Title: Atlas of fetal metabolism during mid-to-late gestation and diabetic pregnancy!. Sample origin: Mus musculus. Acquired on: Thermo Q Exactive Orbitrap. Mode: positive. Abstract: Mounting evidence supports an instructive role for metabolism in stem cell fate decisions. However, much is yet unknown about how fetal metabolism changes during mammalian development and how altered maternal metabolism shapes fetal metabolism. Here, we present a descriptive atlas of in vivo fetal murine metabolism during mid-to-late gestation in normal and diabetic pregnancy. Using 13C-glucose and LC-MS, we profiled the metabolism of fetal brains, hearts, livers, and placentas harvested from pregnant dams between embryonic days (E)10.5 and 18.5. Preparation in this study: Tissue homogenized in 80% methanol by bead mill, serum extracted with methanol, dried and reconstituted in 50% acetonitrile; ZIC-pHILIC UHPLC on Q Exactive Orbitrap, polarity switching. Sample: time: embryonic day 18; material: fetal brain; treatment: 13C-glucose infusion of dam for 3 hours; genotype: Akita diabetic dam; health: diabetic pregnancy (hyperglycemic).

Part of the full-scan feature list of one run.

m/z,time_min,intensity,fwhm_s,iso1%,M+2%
196.967,21.47,1.1e4,276,-,-
304.986,21.47,6.1e3,248,-,-
129.091,21.47,4.6e3,287,-,-
297.948,21.47,4.5e3,195,-,-
161.999,21.47,4.2e3,45,-,-
370.233,21.47,3.6e3,52,-,-
403.937,21.53,1.3e4,265,-,-
155.990,21.53,7.6e3,280,-,-
82.014,21.53,6.8e3,283,-,-
201.123,21.53,4.5e3,297,-,-
250.933,21.53,3.5e3,38,-,-
212.014,21.59,5.3e4,31,-,-
260.997,21.59,1.2e4,266,-,-
453.902,21.59,9.7e3,275,-,-
337.940,21.59,9.0e3,269,-,-
165.070,21.59,7.7e3,308,-,-
118.053,21.59,5.8e3,104,-,-
161.092,21.59,4.1e3,55,-,-
175.108,21.59,4.0e3,55,-,-
256.975,21.59,3.8e3,55,-,-
142.052,21.65,8.5e3,283,-,-
151.086,21.65,3.5e3,35,-,-
213.181,21.70,4.0e3,76,-,-
113.071,21.76,4.5e3,69,-,-
254.063,21.76,4.1e3,17,-,-
348.978,21.76,3.7e3,97,-,-
145.086,21.76,3.4e3,21,-,-
162.998,21.76,3.4e3,73,-,-
216.123,21.82,3.7e3,14,-,-
174.001,21.94,3.1e4,279,-,-
217.082,21.94,4.0e3,56,-,-
187.108,21.94,4.0e3,97,-,-
121.019,21.99,2.4e4,266,-,-
199.980,21.99,1.3e4,273,-,-
222.946,21.99,8.0e3,276,-,-
207.073,21.99,4.2e3,66,-,-
359.947,21.99,3.9e3,80,-,-
204.159,21.99,3.7e3,35,-,-
99.056,21.99,3.4e3,42,-,-
139.075,21.99,3.2e3,24,-,-
212.129,22.05,5.1e4,21,-,-
203.993,22.05,1.2e4,273,-,-
162.045,22.05,1.1e4,304,-,-
118.100,22.05,5.4e3,52,-,-
260.943,22.05,5.2e3,216,-,-
173.017,22.11,3.5e4,272,-,-
139.029,22.11,1.1e4,241,-,-
282.925,22.11,6.3e3,262,-,-
152.070,22.11,3.4e3,28,-,-
143.048,22.17,9.0e3,290,-,-
191.027,22.17,5.5e3,209,-,-
237.001,22.17,4.8e3,230,-,-
277.094,22.17,3.6e3,17,-,-
212.126,22.23,4.7e4,34,-,-
180.102,22.23,3.7e3,24,-,-
117.091,22.23,3.6e3,31,-,-
212.059,22.28,4.4e4,28,-,-
135.067,22.28,3.4e4,285,-,-
95.040,22.28,1.5e4,206,-,-
124.041,22.28,1.4e4,297,-,-
282.972,22.28,9.5e3,173,-,-
223.986,22.28,8.6e3,269,-,-
138.070,22.28,5.5e3,262,-,-
96.024,22.28,4.5e3,111,-,-
306.928,22.28,4.2e3,24,-,-
419.914,22.34,9.0e3,262,-,-
125.019,22.34,5.9e3,237,-,-
219.971,22.40,8.3e3,262,-,-
188.024,22.40,5.8e3,160,-,-
227.062,22.40,4.3e3,69,-,-
277.969,22.40,3.8e3,48,-,-
201.030,22.40,3.8e3,107,-,-
182.023,22.46,7.3e4,290,-,-
141.051,22.46,6.2e4,321,-,-
247.983,22.46,2.1e4,269,-,-
215.973,22.46,1.7e4,273,-,-
143.030,22.46,8.5e3,230,-,-
116.002,22.46,8.1e3,273,-,-
140.021,22.46,8.0e3,290,-,-
100.025,22.46,8.0e3,297,-,-
159.007,22.46,7.7e3,237,-,-
118.006,22.46,6.0e3,262,-,-
164.024,22.46,5.6e3,156,-,-
178.993,22.46,5.2e3,135,-,-
300.201,22.46,4.2e3,31,-,-
88.058,22.46,3.7e3,17,-,-
166.046,22.51,9.7e4,318,12,14
267.976,22.51,7.1e3,269,-,-
225.020,22.51,7.0e3,262,-,-
183.098,22.51,6.8e3,283,-,-
196.039,22.51,5.1e3,230,-,-
124.044,22.51,5.1e3,273,-,-
143.011,22.51,4.2e3,76,-,-
97.992,22.63,4.8e4,300,-,-
197.009,22.63,2.6e4,244,-,-
140.997,22.63,1.9e4,247,-,-
240.998,22.63,1.1e4,216,-,-
312.999,22.63,1.1e4,195,-,-
180.062,22.63,9.6e3,273,-,-
284.987,22.63,7.6e3,244,-,-
260.912,22.63,6.9e3,262,-,-
122.006,22.69,5.6e4,283,13,12
137.984,22.69,5.2e4,286,-,-
120.972,22.69,4.4e4,286,-,-
162.929,22.69,3.7e4,286,-,-
274.056,22.69,2.3e4,275,-,-
275.090,22.69,2.2e4,264,-,-
239.964,22.69,2.1e4,265,-,-
291.068,22.69,2.1e4,254,-,-
136.950,22.69,2.0e4,276,-,-
96.958,22.69,1.8e4,279,-,-
198.097,22.69,1.1e4,230,-,-
304.936,22.69,1.1e4,269,-,-
261.945,22.69,1.0e4,273,-,-
220.919,22.69,1.0e4,269,-,-
180.086,22.69,7.4e3,307,-,-
179.027,22.69,7.4e3,269,-,-
182.029,22.69,7.0e3,156,-,-
212.985,22.69,6.7e3,255,-,-
221.023,22.69,6.1e3,248,-,-
195.005,22.69,5.1e3,234,-,-
290.034,22.74,1.8e4,275,-,-
356.005,22.74,9.1e3,45,-,-
257.153,22.79,6.3e4,297,13,-
346.981,22.79,3.6e4,285,-,-
213.094,22.79,3.6e4,30,-,-
438.378,22.79,1.8e4,27,-,-
428.275,22.79,1.5e4,23,-,-
212.074,22.79,1.2e4,48,-,-
482.404,22.79,1.1e4,30,-,-
202.068,22.79,1.1e4,23,-,-
212.116,22.79,1.1e4,158,-,-
290.268,22.86,1.5e5,20,18,-
432.237,22.86,1.4e5,23,29,-
415.211,22.86,9.7e4,20,24,-
212.084,22.86,5.4e4,338,-,-
351.937,22.86,4.1e4,285,-,-
284.196,22.86,3.9e4,163,-,-
339.263,22.86,3.7e4,20,-,-
288.253,22.86,3.5e4,23,-,-
212.103,22.86,3.5e4,152,-,-
256.058,22.86,3.4e4,33,-,-
332.279,22.86,3.3e4,23,-,-
318.300,22.86,3.1e4,20,-,-
293.222,22.86,2.7e4,20,-,-
418.892,22.86,2.3e4,23,-,-
374.903,22.86,2.2e4,33,-,-
423.248,22.86,2.1e4,23,-,-
212.108,22.86,1.6e4,415,-,-
316.284,22.86,1.5e4,30,-,-
460.268,22.86,1.5e4,13,-,-
394.352,22.86,1.5e4,20,-,-
348.310,22.86,1.4e4,14,-,-
257.222,22.86,1.4e4,30,-,-
299.258,22.86,1.2e4,17,-,-
328.201,22.86,1.2e4,20,-,-
408.367,22.86,1.1e4,20,-,-
287.221,22.86,1.0e4,13,-,-
292.284,22.86,1.0e4,14,-,-
139.112,22.86,9.8e3,283,-,-
452.394,22.86,9.6e3,13,-,-
242.175,22.86,9.3e3,34,-,-
126.053,22.86,8.9e3,17,-,-
270.242,22.86,8.3e3,14,-,-
166.975,22.86,8.2e3,197,-,-
380.336,22.86,8.1e3,13,-,-
344.034,22.86,7.7e3,14,-,-
352.971,22.86,7.6e3,23,-,-
296.051,22.86,7.4e3,13,-,-
142.026,22.86,7.1e3,87,-,-
278.211,22.91,1.4e5,23,22,-
295.237,22.91,7.4e4,23,19,-
212.177,22.91,6.9e4,82,-,-
212.087,22.91,6.3e4,33,-,-
205.086,22.91,5.4e4,23,-,-
212.060,22.91,5.3e4,31,-,-
209.069,22.91,4.0e4,41,-,-
304.248,22.91,3.6e4,26,-,-
215.094,22.91,3.6e4,96,-,-
258.242,22.91,3.4e4,23,-,-
447.913,22.91,3.2e4,17,-,-
244.227,22.91,3.1e4,20,-,-
449.911,22.91,3.0e4,17,-,-
315.252,22.91,3.0e4,23,-,-
267.206,22.91,2.8e4,17,-,-
330.217,22.91,2.4e4,23,-,-
375.937,22.91,2.3e4,30,-,-
216.196,22.91,2.2e4,23,-,-
378.900,22.91,2.2e4,30,-,-
353.265,22.91,2.0e4,17,-,-
432.884,22.91,2.0e4,17,-,-
212.137,22.91,2.0e4,72,-,-
353.206,22.91,1.9e4,30,-,-
445.917,22.91,1.7e4,17,-,-
381.296,22.91,1.7e4,20,-,-
262.237,22.91,1.7e4,23,-,-
212.053,22.91,1.7e4,44,-,-
376.341,22.91,1.7e4,14,-,-
294.206,22.91,1.6e4,20,-,-
310.200,22.91,1.6e4,27,-,-
350.326,22.91,1.5e4,27,-,-
230.211,22.91,1.5e4,17,-,-
452.880,22.91,1.5e4,26,-,-
306.300,22.91,1.4e4,20,-,-
249.185,22.91,1.4e4,17,-,-
451.908,22.91,1.3e4,13,-,-
201.185,22.91,1.3e4,27,-,-
255.232,22.91,1.2e4,24,-,-
311.944,22.91,1.1e4,20,-,-
541.042,22.91,1.1e4,24,-,-
240.196,22.91,1.1e4,13,-,-
283.263,22.91,1.0e4,14,-,-
223.169,22.91,1.0e4,17,-,-
268.190,22.91,1.0e4,23,-,-
285.217,22.91,9.2e3,14,-,-
242.157,22.91,8.2e3,17,-,-
256.983,22.91,8.0e3,289,-,-
399.250,22.91,6.6e3,13,-,-
149.023,22.96,1.5e5,23,8,-
314.146,22.96,1.1e5,27,10,-
212.091,22.96,9.5e4,20,-,-
117.070,22.96,9.5e4,23,-,-
158.154,22.96,8.6e4,23,-,-
250.050,22.96,7.6e4,37,-,-
228.232,22.96,5.9e4,20,-,-
330.169,22.96,5.3e4,27,21,-
224.201,22.96,5.0e4,20,-,-
222.149,22.96,3.8e4,23,-,-
272.258,22.96,3.8e4,20,-,-
406.222,22.96,3.1e4,23,23,-
223.096,22.96,3.1e4,23,-,-
214.180,22.96,2.9e4,23,-,-
258.206,22.96,2.8e4,23,-,-
231.116,22.96,2.7e4,30,-,-
300.289,22.96,2.7e4,20,-,-
430.887,22.96,2.6e4,17,-,-
212.081,22.96,2.2e4,75,-,-
211.169,22.96,2.1e4,23,-,-
370.233,22.96,2.1e4,26,-,-
251.175,22.96,2.0e4,20,-,-
261.159,22.96,2.0e4,23,-,-
246.196,22.96,2.0e4,23,-,-
370.981,22.96,1.9e4,37,-,-
162.112,22.96,1.9e4,26,-,-
373.944,22.96,1.8e4,26,-,-
297.159,22.96,1.8e4,27,-,-
234.185,22.96,1.7e4,23,-,-
161.096,22.96,1.7e4,23,-,-
241.085,22.96,1.7e4,20,-,-
256.226,22.96,1.6e4,24,-,-
91.055,22.96,1.6e4,16,-,-
428.890,22.96,1.6e4,13,-,-
173.128,22.96,1.6e4,183,-,-
313.190,22.96,1.5e4,23,-,-
227.200,22.96,1.5e4,23,-,-
545.998,22.96,1.5e4,23,-,-
316.188,22.96,1.5e4,17,-,-
680.479,22.96,1.4e4,17,-,-
91.054,22.96,1.2e4,24,-,-
358.200,22.96,1.1e4,17,-,-
208.169,22.96,1.1e4,13,-,-
336.325,22.96,1.1e4,13,-,-
388.211,22.96,1.1e4,17,-,-
236.164,22.96,1.0e4,16,-,-
265.191,22.96,9.7e3,20,-,-
364.341,22.96,9.4e3,17,-,-
221.017,22.96,9.4e3,41,-,-
424.362,22.96,8.5e3,17,-,-
241.216,22.96,8.5e3,14,-,-
243.137,22.96,8.4e3,24,-,-
173.136,22.96,8.4e3,104,-,-
249.196,23.02,1.4e5,20,14,-
238.180,23.02,1.0e5,20,13,-
256.263,23.02,8.9e4,20,15,-
383.217,23.02,8.7e4,30,23,-
338.341,23.02,7.7e4,20,20,-
212.128,23.02,7.2e4,30,-,-
250.180,23.02,7.2e4,24,18,-
200.201,23.02,5.6e4,16,-,-
236.073,23.02,5.1e4,24,-,-
212.105,23.02,4.7e4,352,-,-
172.169,23.02,4.4e4,24,-,-
212.064,23.02,4.3e4,21,-,-
220.169,23.02,4.1e4,16,-,-
210.185,23.02,3.9e4,24,-,-
181.133,23.02,3.8e4,20,-,-
405.199,23.02,3.7e4,23,-,-
186.185,23.02,3.7e4,20,-,-
200.164,23.02,3.2e4,27,-,-
214.216,23.02,2.3e4,16,-,-
225.196,23.02,2.2e4,24,-,-
166.086,23.02,2.0e4,27,-,-
177.127,23.02,2.0e4,23,-,-
198.185,23.02,1.9e4,24,-,-
226.180,23.02,1.8e4,20,-,-
242.247,23.02,1.7e4,16,-,-
144.138,23.02,1.7e4,24,-,-
219.099,23.02,1.7e4,17,-,-
156.138,23.02,1.7e4,27,-,-
174.149,23.02,1.6e4,23,-,-
284.294,23.02,1.6e4,20,-,-
223.180,23.02,1.5e4,16,-,-
165.102,23.02,1.5e4,27,-,-
327.077,23.02,1.4e4,16,-,-
212.111,23.02,1.4e4,33,-,-
222.185,23.02,1.4e4,16,-,-
146.117,23.02,1.4e4,30,-,-
212.033,23.02,1.3e4,37,-,-
318.938,23.02,1.3e4,45,-,-
286.274,23.02,1.2e4,17,-,-
264.207,23.02,1.2e4,13,-,-
194.154,23.02,1.2e4,27,-,-
247.180,23.02,1.2e4,13,-,-
335.157,23.02,1.1e4,27,-,-
263.211,23.02,1.1e4,13,-,-
253.190,23.02,1.1e4,13,-,-
209.164,23.02,9.7e3,13,-,-
166.122,23.02,9.5e3,21,-,-
168.138,23.02,9.0e3,176,-,-
180.138,23.02,8.7e3,13,-,-
170.154,23.02,8.5e3,42,-,-
331.201,23.02,7.9e3,20,-,-
192.138,23.02,7.6e3,13,-,-
243.149,23.02,7.2e3,20,-,-
169.133,23.07,6.7e4,31,-,-
188.957,23.07,5.1e4,24,-,-
190.957,23.07,4.9e4,24,-,-
151.086,23.07,3.7e4,24,-,-
180.102,23.07,2.9e4,27,-,-
236.201,23.07,2.5e4,14,-,-
433.356,23.07,2.2e4,24,-,-
162.091,23.07,2.0e4,21,-,-
400.886,23.07,1.9e4,63,-,-
226.122,23.07,1.5e4,21,-,-
313.982,23.07,1.5e4,84,-,-
230.117,23.07,1.5e4,24,-,-
219.047,23.07,1.3e4,17,-,-
154.122,23.07,1.2e4,27,-,-
150.091,23.07,1.1e4,21,-,-
95.061,23.07,1.0e4,77,-,-
179.118,23.07,1.0e4,35,-,-
119.086,23.07,9.4e3,31,-,-
164.107,23.07,9.2e3,17,-,-
147.931,23.07,9.0e3,14,-,-
220.133,23.13,1.0e5,21,14,-
202.122,23.13,8.1e4,21,12,-
212.131,23.13,2.8e4,17,-,-
181.170,23.13,2.6e4,17,-,-
195.185,23.13,2.5e4,17,-,-
139.123,23.13,1.5e4,27,-,-
136.076,23.13,1.1e4,45,-,-
167.154,23.13,1.1e4,14,-,-
212.143,23.13,9.2e3,14,-,-
313.320,23.13,8.4e3,18,-,-
171.087,23.13,6.5e3,18,-,-
158.096,23.19,5.3e4,17,-,-
147.076,23.19,1.7e4,128,-,-
198.091,23.19,1.6e4,14,-,-
226.159,23.19,1.6e4,14,-,-
195.113,23.19,1.3e4,21,-,-
219.149,23.19,1.1e4,65,-,-
202.256,23.19,5.6e3,18,-,-
122.060,23.25,8.0e4,25,-,-
218.211,23.25,7.1e4,21,-,-
144.081,23.25,3.3e4,18,-,-
138.066,23.25,2.3e4,46,-,-
184.169,23.25,1.7e4,38,-,-
614.570,23.25,1.1e4,39,-,-
308.090,23.25,1.0e4,100,-,-
234.090,23.25,7.0e3,47,-,-
89.071,23.25,4.3e3,69,-,-
198.127,23.31,9.4e3,14,-,-
198.055,23.31,9.2e3,18,-,-
147.055,23.31,5.6e3,22,-,-
111.092,23.31,4.8e3,22,-,-
239.236,23.31,4.2e3,29,-,-
115.095,23.31,4.2e3,25,-,-
212.116,23.43,7.2e3,36,-,-
136.112,23.49,1.1e4,36,-,-
298.346,23.49,5.9e3,43,-,-
132.077,23.55,1.9e4,121,-,-
270.315,23.55,7.1e3,43,-,-
151.032,23.55,6.1e3,18,-,-
239.041,23.55,3.6e3,36,-,-
104.043,23.55,3.2e3,29,-,-
392.959,23.61,4.9e3,105,-,-
85.051,23.61,4.7e3,69,-,-
152.070,23.61,3.5e3,54,-,-
469.937,23.61,3.5e3,36,-,-
260.149,23.61,3.1e3,25,-,-
196.013,23.67,1.0e4,202,-,-
181.997,23.67,7.6e3,159,-,-
164.970,23.67,6.7e3,148,-,-
213.195,23.67,4.1e3,40,-,-
217.082,23.67,4.0e3,105,-,-
139.075,23.67,3.5e3,22,-,-
241.216,23.67,3.4e3,40,-,-
371.028,23.67,3.4e3,51,-,-
242.284,23.73,2.3e4,50,17,-
300.927,23.73,5.7e3,255,-,-
